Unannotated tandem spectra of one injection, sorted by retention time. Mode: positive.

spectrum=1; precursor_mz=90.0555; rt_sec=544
# m/z;Intensity %
72.081;100
90.055;20
70.066;10
57.990;5

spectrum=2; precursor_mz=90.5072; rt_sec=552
# m/z;Intensity %
72.081;100
71.536;19
60.264;5
77.243;5

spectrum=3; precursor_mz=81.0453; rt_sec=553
# m/z;Intensity %
54.035;100
81.045;71
79.055;7
63.046;2

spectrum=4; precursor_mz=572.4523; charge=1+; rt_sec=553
# m/z;Intensity %
270.279;100
88.076;34
102.092;31
70.066;23
121.065;16
57.071;12
70.981;4
71.086;3
175.112;3
70.985;2
58.066;2
525.592;2
93.071;2
85.102;2

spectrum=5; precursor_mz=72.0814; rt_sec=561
# m/z;Intensity %
72.081;100
55.055;42
57.058;11
53.039;2
56.050;2
55.019;1
54.035;1

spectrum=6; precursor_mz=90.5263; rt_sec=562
# m/z;Intensity %
72.081;100
71.879;6
58.030;6
52.955;5

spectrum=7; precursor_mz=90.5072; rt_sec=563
# m/z;Intensity %
72.081;100
72.045;9
52.937;5
77.009;5

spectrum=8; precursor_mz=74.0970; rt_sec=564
# m/z;Intensity %
74.097;100
56.050;15
57.070;3
57.034;1

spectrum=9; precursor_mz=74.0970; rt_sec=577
# m/z;Intensity %
74.097;100
56.050;26
57.071;3
57.034;2

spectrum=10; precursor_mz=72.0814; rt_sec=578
# m/z;Intensity %
72.081;100
55.055;31
57.058;10
55.019;2
56.050;2
53.039;2
54.034;2
70.066;1

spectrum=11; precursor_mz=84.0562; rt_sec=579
# m/z;Intensity %
57.054;100
56.050;52
84.056;48
67.030;2
67.055;2

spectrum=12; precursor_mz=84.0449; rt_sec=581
# m/z;Intensity %
57.054;100
84.045;91
56.050;55
69.893;4
67.030;1

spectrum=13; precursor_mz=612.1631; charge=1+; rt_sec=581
# m/z;Intensity %
299.061;100
225.043;82
355.069;55
91.058;40
223.063;38
285.009;25
297.082;23
283.030;21
73.047;20
266.998;16
227.022;16
281.050;14
114.073;13
268.978;11

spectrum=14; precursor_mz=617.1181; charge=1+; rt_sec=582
# m/z;Intensity %
617.118;100
133.101;4
173.133;4
109.101;3
59.050;3
147.116;2
473.739;2
59.001;2
116.932;2

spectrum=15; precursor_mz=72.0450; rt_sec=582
# m/z;Intensity %
55.055;100
72.045;52
57.058;33
55.019;7
56.050;6
54.035;5
53.039;4

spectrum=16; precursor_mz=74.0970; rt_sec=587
# m/z;Intensity %
74.097;100
56.050;44
57.034;3
57.071;2

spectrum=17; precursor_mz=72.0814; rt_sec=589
# m/z;Intensity %
72.081;100
55.055;31
57.058;11
55.019;2
56.050;2
53.039;2
70.066;1
54.035;1

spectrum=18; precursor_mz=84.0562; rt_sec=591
# m/z;Intensity %
57.054;100
56.050;56
84.056;55
67.055;3
67.030;2
69.058;1

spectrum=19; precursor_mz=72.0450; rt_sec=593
# m/z;Intensity %
55.055;100
72.045;48
57.058;35
55.019;11
56.050;7
54.035;4
70.066;4
53.039;3

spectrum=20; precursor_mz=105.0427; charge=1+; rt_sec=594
# m/z;Intensity %
64.019;100
105.045;65
55.019;24
62.017;5

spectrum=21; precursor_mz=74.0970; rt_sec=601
# m/z;Intensity %
74.097;100
56.050;55
57.034;3
57.071;3

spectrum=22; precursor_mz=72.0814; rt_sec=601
# m/z;Intensity %
72.081;100
55.055;30
57.058;11
55.019;3
56.050;2
53.039;1
54.034;1
70.066;1

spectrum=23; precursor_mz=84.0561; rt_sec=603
# m/z;Intensity %
57.054;100
84.056;65
56.050;57
67.055;4
67.030;4

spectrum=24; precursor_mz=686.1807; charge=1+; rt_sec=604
# m/z;Intensity %
225.042;100
299.061;71
355.069;64
91.058;64
73.047;37
223.063;33
285.009;33
283.030;24
227.022;24
371.101;23
114.073;21
266.998;20
429.088;17
268.978;15

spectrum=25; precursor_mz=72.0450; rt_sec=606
# m/z;Intensity %
55.055;100
72.045;51
57.058;42
55.019;11
56.050;7
70.066;5
54.035;4
53.039;3

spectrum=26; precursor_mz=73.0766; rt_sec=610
# m/z;Intensity %
73.077;100
56.050;54
69.843;8
55.055;1

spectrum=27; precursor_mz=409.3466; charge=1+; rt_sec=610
# m/z;Intensity %
409.345;100
147.080;77
81.070;40
121.065;37
173.096;34
95.086;28
69.070;23
83.086;16
109.101;13
57.071;13
119.086;13
55.055;13
159.081;8
91.055;7

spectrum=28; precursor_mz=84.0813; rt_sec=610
# m/z;Intensity %
57.054;100
56.050;55
84.081;43
67.030;5
67.055;3

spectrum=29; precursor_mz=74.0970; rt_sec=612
# m/z;Intensity %
74.097;100
56.050;51
57.034;4
57.071;2

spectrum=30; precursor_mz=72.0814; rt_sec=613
# m/z;Intensity %
72.081;100
55.055;24
57.058;10
55.019;3
56.050;2
70.066;1
53.039;1
54.035;1

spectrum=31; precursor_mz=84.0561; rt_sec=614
# m/z;Intensity %
57.054;100
84.056;67
56.050;61
67.055;5
67.030;4

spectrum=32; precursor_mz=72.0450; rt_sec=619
# m/z;Intensity %
55.055;100
72.045;43
57.058;43
55.019;17
56.050;8
70.066;5
53.039;4
54.034;3

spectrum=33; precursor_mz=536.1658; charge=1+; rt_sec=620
# m/z;Intensity %
299.061;100
91.058;41
167.055;39
415.035;21
149.045;21
344.976;20
283.030;18
73.047;17
281.050;14
266.998;13
114.074;12
225.043;11
503.106;10
359.029;8

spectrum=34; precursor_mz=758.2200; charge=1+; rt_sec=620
# m/z;Intensity %
299.061;100
91.058;65
167.055;45
73.047;37
225.043;30
359.027;30
429.089;25
149.045;24
114.073;23
355.069;20
239.094;19
415.035;17
344.975;14
283.029;13

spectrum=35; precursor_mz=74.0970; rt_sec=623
# m/z;Intensity %
74.097;100
56.050;52
57.034;4
57.071;3

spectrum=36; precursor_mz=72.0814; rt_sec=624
# m/z;Intensity %
72.081;100
55.055;28
57.058;10
55.019;5
56.050;2
54.035;1
70.066;1
53.039;1

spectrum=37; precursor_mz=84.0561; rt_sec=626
# m/z;Intensity %
57.054;100
84.056;78
56.050;58
67.029;4
67.055;4
69.058;1

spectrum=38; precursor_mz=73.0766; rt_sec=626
# m/z;Intensity %
73.077;100
56.050;66
71.314;3
59.070;1

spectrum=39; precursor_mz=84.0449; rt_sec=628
# m/z;Intensity %
57.054;100
84.045;75
56.050;54
67.055;4
67.030;4

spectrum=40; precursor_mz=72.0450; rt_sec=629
# m/z;Intensity %
55.055;100
72.045;48
57.058;38
55.019;21
56.050;7
54.035;5
70.066;5
53.039;3

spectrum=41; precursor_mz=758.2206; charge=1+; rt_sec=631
# m/z;Intensity %
299.061;100
91.058;91
73.047;44
167.055;42
225.043;31
114.073;30
359.028;29
149.045;28
239.095;27
429.088;20
344.976;20
355.069;17
415.036;16
283.030;16

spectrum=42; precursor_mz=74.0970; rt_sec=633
# m/z;Intensity %
74.097;100
56.050;37
57.034;3
57.071;2

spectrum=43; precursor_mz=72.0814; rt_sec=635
# m/z;Intensity %
72.081;100
55.055;30
57.058;12
55.019;5
56.050;2
70.066;1
53.039;1
54.035;1

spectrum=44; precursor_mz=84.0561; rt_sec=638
# m/z;Intensity %
57.054;100
84.056;77
56.050;56
67.030;6
67.055;5

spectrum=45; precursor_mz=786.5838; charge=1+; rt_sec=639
# m/z;Intensity %
786.582;100
562.333;27
450.209;21
674.458;16
432.198;13
59.050;11
544.320;3
355.172;3
618.395;3
351.218;3
408.844;3
111.150;3
494.567;2
105.014;2

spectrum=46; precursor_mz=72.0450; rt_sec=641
# m/z;Intensity %
55.055;100
57.058;37
72.045;34
55.019;17
56.050;7
70.066;6
53.039;4
54.035;3

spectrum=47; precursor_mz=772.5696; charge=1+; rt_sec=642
# m/z;Intensity %
772.566;100
335.218;64
391.280;55
519.365;22
279.155;8
59.050;6
407.240;6
207.135;5
179.105;4
637.993;4
83.011;4
640.676;4
267.156;4
553.068;4

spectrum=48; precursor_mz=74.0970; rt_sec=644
# m/z;Intensity %
74.097;100
56.050;36
57.034;2
57.071;2

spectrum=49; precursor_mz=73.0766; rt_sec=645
# m/z;Intensity %
73.077;100
56.050;63
69.540;6
69.536;4
58.061;1
55.055;1
56.022;1
57.058;1

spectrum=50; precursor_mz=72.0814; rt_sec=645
# m/z;Intensity %
72.081;100
55.055;29
57.058;12
55.019;5
56.050;2
53.039;1
70.066;1
54.035;1

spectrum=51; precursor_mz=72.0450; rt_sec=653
# m/z;Intensity %
55.055;100
72.045;41
57.058;40
55.019;19
56.050;7
70.066;6
53.039;4
54.034;3

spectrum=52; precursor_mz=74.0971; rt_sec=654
# m/z;Intensity %
74.097;100
56.050;30
57.071;2
57.034;2

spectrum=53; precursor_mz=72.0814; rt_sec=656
# m/z;Intensity %
72.081;100
55.055;31
57.058;13
55.019;5
56.050;2
53.039;2
70.066;1
54.034;1

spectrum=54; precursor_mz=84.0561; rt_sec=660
# m/z;Intensity %
57.054;100
84.056;93
56.050;57
67.030;8
67.055;6

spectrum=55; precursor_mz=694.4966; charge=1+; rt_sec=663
# m/z;Intensity %
327.077;100
439.203;88
495.266;76
607.390;69
663.452;65
57.071;53
383.140;41
551.329;27
251.047;15
147.116;4
557.528;3
358.016;3
186.904;3
680.254;3

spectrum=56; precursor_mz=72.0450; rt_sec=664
# m/z;Intensity %
55.055;100
57.058;40
72.045;37
55.019;19
56.050;6
70.066;4
53.039;4
54.035;2

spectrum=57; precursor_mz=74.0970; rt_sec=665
# m/z;Intensity %
74.097;100
56.050;33
57.034;3
57.071;2

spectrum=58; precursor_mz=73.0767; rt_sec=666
# m/z;Intensity %
73.077;100
56.050;66
55.055;1

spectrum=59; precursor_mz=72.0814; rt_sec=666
# m/z;Intensity %
72.081;100
55.055;30
57.058;12
55.019;7
56.050;2
70.066;2
53.039;1
54.035;1

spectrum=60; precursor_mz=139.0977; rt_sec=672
# m/z;Intensity %
139.098;100
122.071;44
97.076;41
56.050;22
98.071;21
98.048;18
112.087;13
70.066;13
72.081;13
57.046;12
80.050;10
95.061;9
81.045;8
96.081;6

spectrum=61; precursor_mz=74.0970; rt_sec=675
# m/z;Intensity %
74.097;100
56.050;26
57.034;2
57.071;1

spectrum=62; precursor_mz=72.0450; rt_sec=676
# m/z;Intensity %
55.055;100
57.058;39
72.045;33
55.019;21
56.050;8
70.066;6
53.039;4

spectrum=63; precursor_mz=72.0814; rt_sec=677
# m/z;Intensity %
72.081;100
55.055;29
57.058;11
55.019;6
56.050;2
70.066;2
53.039;1
54.035;1

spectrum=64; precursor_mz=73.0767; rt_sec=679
# m/z;Intensity %
73.077;100
56.050;79
58.061;2
71.576;2
59.019;1
56.022;1
55.055;1
63.057;1
68.998;1
58.030;1

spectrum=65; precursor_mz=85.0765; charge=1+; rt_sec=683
# m/z;Intensity %
85.076;100
68.050;33
58.066;20
57.046;3
56.050;3

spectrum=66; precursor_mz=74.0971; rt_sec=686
# m/z;Intensity %
74.097;100
56.050;26
57.034;2
57.071;1
57.045;1

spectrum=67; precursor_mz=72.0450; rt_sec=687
# m/z;Intensity %
55.055;100
57.058;42
72.045;35
55.019;24
56.050;8
70.066;4
53.039;3
54.035;2

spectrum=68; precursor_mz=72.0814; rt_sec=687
# m/z;Intensity %
72.081;100
55.055;28
57.058;12
55.019;6
56.050;2
53.039;2
70.066;1
54.035;1

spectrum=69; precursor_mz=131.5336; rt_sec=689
# m/z;Intensity %
86.097;100
105.045;4
69.071;4
57.071;3
75.100;3
72.081;2
86.061;2
91.030;2
73.085;2
114.116;2

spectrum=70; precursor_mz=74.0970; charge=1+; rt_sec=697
# m/z;Intensity %
74.097;100
56.050;25
57.034;1
57.070;1

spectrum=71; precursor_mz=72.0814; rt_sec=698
# m/z;Intensity %
72.081;100
55.055;28
57.058;10
55.019;7
56.050;2
70.066;2
53.039;1
54.035;1

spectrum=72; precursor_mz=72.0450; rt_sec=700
# m/z;Intensity %
55.055;100
57.058;40
72.045;36
55.019;26
56.050;6
70.066;5
53.039;5
54.035;2

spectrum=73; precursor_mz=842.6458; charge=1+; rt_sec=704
# m/z;Intensity %
842.644;100
506.272;23
618.398;19
730.525;13
488.260;11
376.134;6
59.050;5
394.145;4
351.216;3
82.013;2

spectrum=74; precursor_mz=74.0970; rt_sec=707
# m/z;Intensity %
74.097;100
56.050;22
57.034;2
57.071;1

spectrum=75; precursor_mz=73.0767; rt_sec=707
# m/z;Intensity %
73.076;100
56.050;89
71.026;2
58.061;1
52.315;1
58.029;1

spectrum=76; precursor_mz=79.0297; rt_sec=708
# m/z;Intensity %
52.019;100
79.030;15
66.034;4
63.998;2
71.795;1
61.011;1
53.003;1

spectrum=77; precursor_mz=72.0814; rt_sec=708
# m/z;Intensity %
72.081;100
55.055;28
57.058;12
55.019;7
56.050;2
70.066;2
53.039;1
54.035;1

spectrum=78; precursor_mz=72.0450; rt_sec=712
# m/z;Intensity %
55.055;100
57.058;44
72.045;36
55.019;27
56.050;7
70.066;6
53.039;4

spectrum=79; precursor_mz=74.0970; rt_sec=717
# m/z;Intensity %
74.097;100
56.050;22
57.034;2
57.071;1

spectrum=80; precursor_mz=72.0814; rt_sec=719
# m/z;Intensity %
72.081;100
55.055;28
57.058;11
55.019;4
56.050;2
70.066;2
53.039;1
54.035;1

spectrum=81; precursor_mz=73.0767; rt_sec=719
# m/z;Intensity %
73.077;100
56.050;75
58.061;1
55.055;1

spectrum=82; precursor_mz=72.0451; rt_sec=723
# m/z;Intensity %
55.055;100
57.058;32
72.045;29
56.050;6
53.039;5
55.019;5
70.065;2

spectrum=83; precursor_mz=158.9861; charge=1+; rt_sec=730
# m/z;Intensity %
84.960;100
117.960;60
128.019;53
76.933;34
151.035;20
102.971;16
158.986;13
135.970;13
100.025;12
125.986;11
110.009;10
94.944;9
136.008;9
55.935;8

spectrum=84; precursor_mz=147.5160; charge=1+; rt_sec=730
# m/z;Intensity %
123.964;100
64.928;57
124.015;34
105.954;13
124.968;8
84.960;6
105.070;4
107.061;4
66.035;1
97.008;1
122.019;1
142.026;1
88.953;1

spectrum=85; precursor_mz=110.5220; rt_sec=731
# m/z;Intensity %
87.004;100
88.005;19
77.999;14
96.010;10
97.010;8
72.938;6
99.014;4
90.948;3
108.958;1
78.999;1
55.935;1

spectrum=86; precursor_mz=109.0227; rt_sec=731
# m/z;Intensity %
86.007;100
98.014;13
77.002;12
95.012;12
109.022;7
70.942;4
74.998;4
71.941;3
88.953;3
89.009;2
84.003;1

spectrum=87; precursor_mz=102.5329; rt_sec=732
# m/z;Intensity %
56.965;100
79.018;48
88.024;20
70.013;12
68.012;1
57.949;1

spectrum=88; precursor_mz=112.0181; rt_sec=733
# m/z;Intensity %
89.002;100
98.008;59
88.005;6
70.942;6
79.997;6
112.018;5
97.010;5
77.013;2
101.012;2
100.012;2
56.965;2
107.013;2
68.008;1

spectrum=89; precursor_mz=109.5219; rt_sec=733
# m/z;Intensity %
87.004;100
77.999;14
96.010;14
72.938;5
86.007;5
90.948;2

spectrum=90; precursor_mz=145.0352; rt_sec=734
# m/z;Intensity %
121.966;100
62.930;44
122.019;31
103.956;15
145.035;5
97.008;3
78.998;2
60.987;2
80.940;2
131.962;1
84.960;1
104.009;1
140.030;1

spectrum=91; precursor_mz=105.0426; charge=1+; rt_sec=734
# m/z;Intensity %
60.958;100
81.015;28
105.045;8
95.050;6
63.929;4
89.036;4
90.020;4

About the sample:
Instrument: Q Exactive Plus
Run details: material: backyard soil; method: C18 reverse phase, positive mode, Q Exactive Plus; extract: methanol/dichloromethane/ethyl acetate/acetonitrile 1:1:1:1; state: OK; setting: city: Oklahoma City
Data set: Universtiy of Oklahoma USA soils 2019
